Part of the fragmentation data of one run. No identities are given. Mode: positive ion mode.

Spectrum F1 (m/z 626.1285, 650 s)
624.383 1
624.038 19
623.389 2
623.036 100
622.031 10
559.024 4
558.020 1
542.015 1
541.013 9
540.011 3
478.998 2
477.997 3
477.002 2
475.998 2
456.988 1
456.000 1
415.976 1
414.983 2
413.980 1
394.979 1
393.973 1
351.965 1
331.959 1
175.135 3
157.125 1
117.092 4
99.079 2
87.044 2

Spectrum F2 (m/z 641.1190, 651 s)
638.767 25
638.428 34
638.097 36
622.427 22
621.424 50
563.383 42
554.381 25
525.854 35
525.356 46
505.339 77
496.838 26
496.335 67
467.817 39
467.312 81
447.297 99
445.281 25
438.792 44
438.291 100
437.282 29
409.773 52
409.272 86
389.256 89
380.751 39
380.250 72
379.241 31
371.246 41
351.732 24
351.228 49
331.213 34
313.200 49
233.179 21
186.126 38
175.135 49
157.106 25
117.091 54
115.076 25

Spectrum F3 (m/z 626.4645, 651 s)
624.383 1
624.041 23
623.384 6
623.037 100
622.038 4
559.019 4
542.015 3
541.011 11
540.007 2
505.342 1
478.995 4
477.988 2
477.001 2
475.997 2
456.989 1
415.971 2
394.979 1
393.975 2
351.962 1
290.938 1
175.135 3
157.122 2
117.091 6
115.076 3
108.085 2
99.081 2
87.046 2

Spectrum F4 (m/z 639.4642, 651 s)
621.421 40
603.418 14
563.381 41
554.374 31
525.856 27
525.354 32
505.339 47
496.839 28
496.334 73
487.331 22
467.814 50
467.312 91
448.298 16
447.299 82
439.296 16
438.792 43
438.292 89
429.284 27
409.772 40
409.271 100
389.256 61
380.750 31
380.250 63
379.240 15
371.245 28
351.229 34
342.224 18
331.213 19
322.205 15
313.200 38
233.178 36
186.125 28
175.134 30
157.123 22
157.103 19
117.091 51

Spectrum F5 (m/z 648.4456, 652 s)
648.446 100
622.427 1
621.426 3
564.392 1
563.385 2
554.874 1
525.854 1
525.351 1
506.343 1
505.339 3
503.323 1
496.834 1
496.334 1
467.815 1
467.311 2
448.299 1
447.299 4
438.795 1
438.291 2
409.777 1
409.271 2
390.259 1
389.257 2
380.753 1
380.251 2
371.242 1
351.229 1
337.109 3
331.213 1
313.203 1
186.127 1
175.134 1
174.075 1
117.092 1

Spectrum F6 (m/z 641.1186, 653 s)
638.432 17
621.425 40
583.394 19
563.383 38
554.881 16
554.378 29
525.859 28
525.352 36
505.340 71
496.833 41
496.336 41
487.328 16
467.816 39
467.314 79
448.299 16
447.299 83
438.795 55
438.291 97
437.285 17
409.773 31
409.270 100
408.264 18
389.256 74
380.752 29
380.249 60
371.246 37
351.227 37
342.224 22
331.211 18
322.210 19
313.203 32
233.177 21
186.126 36
175.134 42
117.091 43
115.075 22

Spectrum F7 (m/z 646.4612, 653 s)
622.427 27
621.423 75
583.396 23
564.383 35
563.381 52
554.876 22
554.375 23
505.338 72
503.316 20
496.834 30
496.332 33
487.326 26
468.322 20
467.815 41
467.315 45
447.298 100
438.794 24
438.292 69
409.779 28
409.270 78
389.255 79
380.753 32
380.251 76
371.242 20
351.730 20
351.229 28
337.112 25
313.205 37
233.175 24
232.115 25
203.097 28
186.126 52
175.134 32
117.091 46
115.077 25

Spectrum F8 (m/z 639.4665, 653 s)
621.422 47
612.419 21
583.398 19
574.390 21
563.383 34
554.375 26
525.855 25
525.353 42
505.339 73
496.835 31
496.337 48
495.328 22
487.326 21
467.810 40
467.312 78
448.299 25
447.297 98
438.793 52
438.290 89
429.284 23
409.772 39
409.273 100
389.255 69
380.750 42
380.248 72
371.242 27
351.728 21
351.226 43
342.225 26
331.212 26
313.201 38
233.176 22
186.127 29
175.135 32
157.104 20
117.091 59

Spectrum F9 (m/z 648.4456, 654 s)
648.446 100
622.429 1
621.424 3
564.380 1
563.382 3
554.379 1
545.370 1
525.855 1
525.355 1
506.339 1
505.340 3
496.838 1
496.334 2
467.815 1
467.311 3
448.304 1
447.297 3
438.796 1
438.291 2
429.286 1
409.771 1
409.270 2
390.257 1
389.256 2
380.749 1
380.251 2
371.245 1
351.229 1
337.108 2
331.214 1
313.202 1
203.095 1
175.134 1
174.073 1
117.091 1
115.076 1

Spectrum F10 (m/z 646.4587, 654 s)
622.428 24
621.424 80
564.383 27
563.382 61
525.356 39
506.342 21
505.337 55
496.832 33
496.336 26
467.814 30
467.314 51
448.303 19
447.297 100
438.793 33
438.292 65
409.773 18
409.271 60
389.254 57
380.250 58
371.242 31
351.229 17
342.225 17
337.108 18
331.215 30
313.203 24
215.149 18
203.093 20
186.126 16
175.134 34
174.075 22
157.123 20
157.103 26
117.091 30

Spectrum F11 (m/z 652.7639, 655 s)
652.768 8
650.450 6
650.116 6
650.063 3
649.784 39
649.448 100
649.115 85
648.784 27
648.446 7
622.418 3
621.425 11
597.315 5
563.383 10
505.334 7
447.301 4
423.187 5
338.112 9
337.109 54
307.108 9
262.142 3
261.135 4
251.063 6
249.048 6
247.056 4
232.119 6
209.037 4
203.094 9
183.077 4
175.135 5
175.067 5
174.075 7
166.128 3
157.127 3
117.093 6
115.078 5
99.078 3

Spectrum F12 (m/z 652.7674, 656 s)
652.765 12
650.114 9
649.782 43
649.449 100
649.114 85
648.777 22
648.441 4
621.430 10
597.315 6
563.384 6
541.275 4
505.330 7
447.297 12
423.192 6
389.259 6
367.155 4
365.151 7
347.144 4
338.112 12
337.109 49
307.106 8
261.140 5
251.058 4
249.066 7
247.050 5
233.176 4
233.115 4
232.114 5
203.095 9
174.073 9
117.091 4
87.043 4

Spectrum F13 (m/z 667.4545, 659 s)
667.457 100
558.020 4
554.382 3
505.340 6
467.307 4
447.303 4
438.793 3
437.284 3
389.259 4
380.255 6
365.139 6
313.196 3
290.161 4
175.135 3
174.070 3

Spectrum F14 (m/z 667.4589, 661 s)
667.458 100
664.479 2
622.427 1
621.424 3
563.383 4
561.372 1
525.364 2
505.338 2
503.313 2
497.335 1
496.340 3
467.810 2
467.306 3
447.297 4
438.283 2
429.289 1
409.770 2
409.274 3
400.270 2
389.252 3
387.235 1
331.209 1
233.177 1
203.094 1
175.132 1
175.071 2
174.075 2
157.120 2
117.093 3
115.076 2

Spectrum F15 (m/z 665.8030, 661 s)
663.466 71
621.425 89
619.416 34
563.386 58
561.374 73
554.376 41
525.848 32
525.356 50
505.342 87
503.321 48
496.833 51
496.333 74
495.334 50
467.313 74
447.298 83
445.273 43
438.286 100
409.276 94
389.257 74
387.233 32
380.252 60
261.138 56
186.122 36
115.075 32

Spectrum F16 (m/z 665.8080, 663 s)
663.477 61
621.428 52
563.380 71
561.367 30
525.857 36
525.359 31
505.338 71
496.335 81
467.820 49
467.309 42
447.297 87
438.289 100
437.279 28
429.283 27
409.769 30
409.275 41
408.263 41
389.257 86
380.249 48
371.247 67
351.230 35
331.212 35
313.206 35
291.222 28
232.118 27
186.122 35
117.092 43
115.075 32

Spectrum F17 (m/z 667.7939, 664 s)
667.792 100
665.960 2
621.423 3
583.907 1
564.384 1
563.384 3
554.375 1
525.357 2
505.335 3
496.831 1
496.334 2
467.814 2
467.311 3
447.295 5
438.792 2
438.288 2
409.772 2
409.269 3
389.255 3
380.756 1
380.248 2
371.246 2
351.226 1
331.210 1
313.202 1
232.114 1
186.127 1
117.093 2

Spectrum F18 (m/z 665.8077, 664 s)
663.464 43
622.430 33
621.424 77
563.381 72
554.387 31
525.850 33
525.355 46
505.335 78
503.325 42
496.835 43
496.330 55
487.329 28
468.315 28
467.815 43
467.310 87
447.297 90
445.281 31
438.792 45
438.292 65
409.764 46
409.272 91
389.254 100
380.751 29
380.247 66
371.245 40
351.227 39
313.195 35
186.126 30
175.135 37
117.092 54

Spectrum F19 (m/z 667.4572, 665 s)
667.458 100
622.424 1
621.424 3
564.381 1
563.381 3
554.380 1
525.353 2
505.338 2
496.837 2
496.334 2
467.813 1
467.314 3
448.298 1
447.294 2
445.277 1
438.794 1
438.289 3
409.776 1
409.272 5
389.258 2
380.751 1
380.248 3
351.226 1
313.203 2
244.168 1
233.178 1
186.127 1
175.133 2
174.072 1
157.107 1
117.091 1

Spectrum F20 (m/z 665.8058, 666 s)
663.466 30
621.426 88
564.381 32
563.378 60
554.374 43
525.853 34
525.352 52
506.343 29
505.341 100
496.835 30
496.333 52
467.814 57
467.308 68
448.302 35
447.296 86
445.279 27
438.794 35
438.289 94
410.276 28
409.770 50
409.270 98
389.255 70
380.249 62
371.245 31
351.231 53
342.221 30
313.201 28
273.189 26
261.136 29
233.178 27
175.132 36
117.092 41

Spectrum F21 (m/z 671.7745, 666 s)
669.935 2
669.804 2
669.468 5
669.329 2
669.127 13
668.796 47
668.699 2
668.460 80
668.258 2
668.128 100
667.794 13
667.459 2
621.421 2
563.382 2
539.279 1
505.337 2
447.301 2
423.184 2
365.150 1
347.142 1
331.213 2
307.107 2
249.062 1
247.043 1
233.175 1
209.032 2
174.076 2
99.081 2

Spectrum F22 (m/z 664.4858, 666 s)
622.427 24
621.424 69
564.388 20
563.380 54
554.378 34
525.848 26
525.356 39
506.345 35
505.338 61
496.835 30
496.334 60
467.814 37
467.311 65
448.305 18
447.299 79
439.295 19
438.793 39
438.291 100
410.278 22
409.773 39
409.267 59
390.258 21
389.253 65
380.749 28
380.249 64
351.734 18
351.228 26
331.208 27
313.203 25
233.178 20
186.124 45
175.134 27
157.122 27
157.106 32
117.092 46

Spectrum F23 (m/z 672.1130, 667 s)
672.115 10
670.434 3
669.934 2
669.799 4
669.468 10
669.129 26
668.794 69
668.461 100
668.129 20
667.797 6
621.428 4
597.318 3
563.377 7
505.334 5
483.228 3
481.243 3
447.299 3
365.149 4
307.087 3
286.887 3
268.878 4
261.141 3
249.061 2
247.052 5
203.096 4
175.134 4
174.075 6
117.091 3

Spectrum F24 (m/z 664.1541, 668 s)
622.430 26
621.423 59
564.387 18
563.384 46
554.878 24
554.372 27
525.855 28
525.357 52
505.340 56
497.335 21
496.833 34
496.335 55
468.312 24
467.817 47
467.313 76
448.296 22
447.299 66
439.294 19
438.795 58
438.292 68
409.774 42
409.272 100
390.262 24
389.256 48
380.751 36
380.251 71
371.241 29
351.732 21
351.231 41
331.213 20
313.201 48
215.148 18
186.125 22
175.136 36
157.106 21
117.092 46

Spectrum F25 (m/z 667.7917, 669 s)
667.793 100
622.430 1
621.419 3
563.380 2
554.377 1
525.356 2
505.341 2
496.837 1
496.332 3
467.816 1
467.312 3
448.299 1
447.295 4
438.792 1
438.292 3
429.286 1
409.772 2
409.270 3
408.264 1
389.254 3
380.751 1
380.250 2
371.240 1
351.229 1
342.226 1
331.211 1
313.202 1
233.175 1
186.126 1
175.135 1
157.105 1
117.092 2

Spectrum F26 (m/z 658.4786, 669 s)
621.421 37
603.412 18
583.397 18
563.380 33
554.375 40
553.361 18
525.852 27
525.356 40
505.339 66
496.833 31
496.334 82
467.815 55
467.314 94
448.303 18
447.296 76
438.793 63
438.291 98
437.284 22
429.286 23
410.277 17
409.774 46
409.272 100
389.254 91
380.752 29
380.250 85
371.245 34
351.731 28
351.227 61
342.221 22
331.213 21
322.209 21
313.201 36
233.178 21
175.135 37
157.106 20
117.092 59

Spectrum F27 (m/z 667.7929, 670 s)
667.793 100
622.430 1
621.424 3
583.396 1
564.382 1
563.380 3
554.374 1
525.354 2
506.340 1
505.340 3
497.341 1
496.836 1
496.333 3
467.817 1
467.313 3
448.300 1
447.297 3
438.795 1
438.291 3
409.769 1
409.270 3
389.254 3
380.753 1
380.251 2
371.245 1
351.227 1
342.225 1
331.216 1
313.200 1
233.177 1
215.146 1
186.125 1
175.135 1
117.093 1

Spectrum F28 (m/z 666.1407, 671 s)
622.429 27
621.423 75
583.398 28
564.387 25
563.380 63
554.878 24
554.374 31
525.857 22
525.358 44
505.340 87
496.836 43
496.332 74
467.815 54
467.310 83
447.296 89
438.794 55
438.292 100
409.772 42
409.271 81
389.254 78
380.755 25
380.251 45
371.246 31
351.225 31
342.218 21
322.208 22
313.201 35
233.177 33
186.127 22
175.134 24
157.106 34
117.091 37

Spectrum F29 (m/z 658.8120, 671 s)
621.423 34
612.414 21
583.392 25
563.381 40
554.877 26
554.377 29
545.370 21
525.855 24
525.352 61
506.341 18
505.339 52
503.324 19
496.832 30
496.334 53
468.314 18
467.815 42
467.312 84
447.296 90
438.794 65
438.291 92
409.770 36
409.270 100
389.254 72
380.751 29
380.248 85
371.243 39
351.229 46
342.225 24
331.210 18
313.199 22
233.180 26
215.147 20
186.123 30
175.134 38
157.105 19
117.091 56

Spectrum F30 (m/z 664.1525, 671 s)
621.420 67
563.381 58
554.879 24
554.375 33
526.356 18
525.856 40
525.356 47
505.339 66
497.338 18
496.836 46
496.333 57
468.311 18
467.815 49
467.312 84
448.301 29
447.297 97
439.301 19
438.792 64
438.291 100
429.288 17
410.274 19
409.772 59
409.271 85
389.256 73
380.748 37
380.249 62
371.244 36
351.227 35
331.214 38
313.202 35
233.178 27
186.127 38
175.136 33
157.122 18
157.103 20
117.091 48

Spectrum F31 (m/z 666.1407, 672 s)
622.421 27
621.420 78
603.411 23
583.400 24
564.385 21
563.382 74
554.378 31
525.860 26
525.355 34
506.342 30
505.340 79
496.839 29
496.330 56
467.813 36
467.313 79
448.300 31
447.298 100
438.790 47
438.288 89
409.771 32
409.270 88
389.255 56
380.753 30
380.249 67
371.246 24
351.231 48
342.224 21
331.211 22
313.204 32
186.126 25
175.134 37
117.092 40

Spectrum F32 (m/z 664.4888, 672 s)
622.421 26
621.421 74
563.381 82
554.873 26
554.376 26
525.857 24
525.355 33
506.340 27
505.339 69
496.832 48
496.334 64
467.812 39
467.311 99
448.296 26
447.297 93
439.294 36
438.794 69
438.290 100
429.285 24
409.773 41
409.272 79
390.260 19
389.252 70
380.755 34
380.250 74
371.244 30
351.228 36
342.222 20
331.209 31
322.208 20
313.202 29
233.177 20
186.127 24
175.135 32
117.092 37

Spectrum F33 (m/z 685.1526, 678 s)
680.467 36
679.469 90
621.418 97
603.424 38
563.378 85
554.870 44
554.377 37
525.856 71
525.360 48
505.333 55
496.839 58
496.328 52
495.321 36
467.815 64
467.314 48
448.287 34
447.301 51
445.283 51
438.779 64
438.289 80
409.272 100
389.256 75
380.757 40
380.251 86
379.250 48
371.243 33
351.226 46
350.209 37
233.173 36
186.128 58
174.076 56
117.093 37
115.075 66

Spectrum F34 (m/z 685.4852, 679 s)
681.470 35
680.471 34
679.460 74
677.458 38
621.418 47
563.383 80
554.367 41
525.852 36
525.356 52
505.338 46
503.324 32
496.836 62
496.336 76
467.812 67
467.316 74
447.301 100
445.276 35
438.794 60
438.287 37
437.790 31
409.269 76
390.249 30
389.255 68
380.747 38
380.244 66
338.110 32
331.215 30
233.177 41
186.126 65
175.134 36
117.094 53

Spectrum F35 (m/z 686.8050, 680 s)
686.806 100
679.467 5
621.429 3
563.386 2
554.373 2
525.859 2
525.357 2
505.340 4
496.835 1
496.331 3
467.814 2
467.316 3
466.301 2
447.295 4
445.286 2
438.792 3
438.288 4
437.286 1
409.778 1
409.269 3
400.265 1
389.255 3
380.249 2
371.244 1
342.223 1
337.107 1
331.214 1
313.203 2
233.177 1
186.127 2
157.101 1
117.091 2
115.076 1
99.080 1

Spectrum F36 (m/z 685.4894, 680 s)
680.467 41
679.470 80
621.421 60
603.413 33
563.387 50
554.881 23
554.375 33
525.348 34
505.339 65
496.336 57
467.810 31
467.311 69
447.298 100
438.789 23
438.289 67
409.774 45
409.273 69
389.258 73
380.751 32
380.246 43
371.246 42
351.229 26
342.224 28
337.110 28
331.213 34
313.206 40
233.178 36
175.136 24
157.119 31
117.093 41
115.076 28
87.042 24

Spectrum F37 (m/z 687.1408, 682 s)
687.139 100
680.476 1
679.465 3
621.426 2
583.394 1
564.381 1
563.382 2
554.877 1
554.373 1
525.855 1
525.349 2
506.340 1
505.338 3
503.323 1
496.332 3
467.812 2
467.311 4
448.301 1
447.297 3
438.792 2
438.290 4
429.291 1
409.770 2
409.272 5
389.257 2
380.752 1
380.249 3
371.247 1
351.226 2
331.216 1
313.201 1
233.176 1
186.125 2
175.137 1
157.104 1

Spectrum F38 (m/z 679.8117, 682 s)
677.450 61
677.124 44
676.790 33
661.459 14
622.431 14
621.423 27
563.382 35
525.853 16
525.354 26
505.335 27
503.326 14
496.835 17
496.334 54
495.324 14
467.816 33
467.313 55
466.308 14
447.297 53
438.789 27
438.290 59
409.764 24
409.270 35
389.252 40
380.750 16
380.249 49
371.242 14
365.140 100
351.227 25
338.112 13
337.109 45
313.205 20
244.170 16
233.177 23
186.124 18
117.092 28
115.076 13

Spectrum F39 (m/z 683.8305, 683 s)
680.463 24
679.466 95
621.419 58
563.383 69
554.380 42
525.856 41
525.354 45
506.339 21
505.342 70
497.340 36
496.837 29
496.332 88
467.813 51
467.311 100
447.295 97
439.296 29
438.794 59
438.288 89
409.772 49
409.271 64
400.267 29
389.253 60
380.756 24
380.248 53
371.247 35
366.145 27
351.730 25
351.233 38
331.212 31
313.200 33
233.177 30
215.146 27
186.126 39
175.135 51
157.103 33
117.091 58

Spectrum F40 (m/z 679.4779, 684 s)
677.458 40
677.418 24
677.122 35
676.792 33
622.428 15
621.420 20
612.420 15
563.380 26
554.380 23
525.858 22
525.356 44
505.334 43
496.837 31
496.335 52
467.812 34
467.314 81
447.298 52
438.791 27
438.293 67
409.769 17
409.270 49
389.253 41
380.751 22
380.250 44
371.244 18
366.145 22
365.139 100
351.728 27
351.228 29
337.106 61
331.207 16
313.201 31
186.127 21
175.133 28
157.122 15
117.092 38

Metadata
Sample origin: Homo sapiens
Instrument: maXis
Preparation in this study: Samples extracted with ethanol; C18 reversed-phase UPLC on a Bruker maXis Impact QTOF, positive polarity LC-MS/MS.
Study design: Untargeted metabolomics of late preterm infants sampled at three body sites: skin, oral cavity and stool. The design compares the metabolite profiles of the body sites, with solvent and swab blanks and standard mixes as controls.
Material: skin swab
Method: C18 RP-UPLC maXis Impact positive mode
Clinical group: healthy late preterm infant
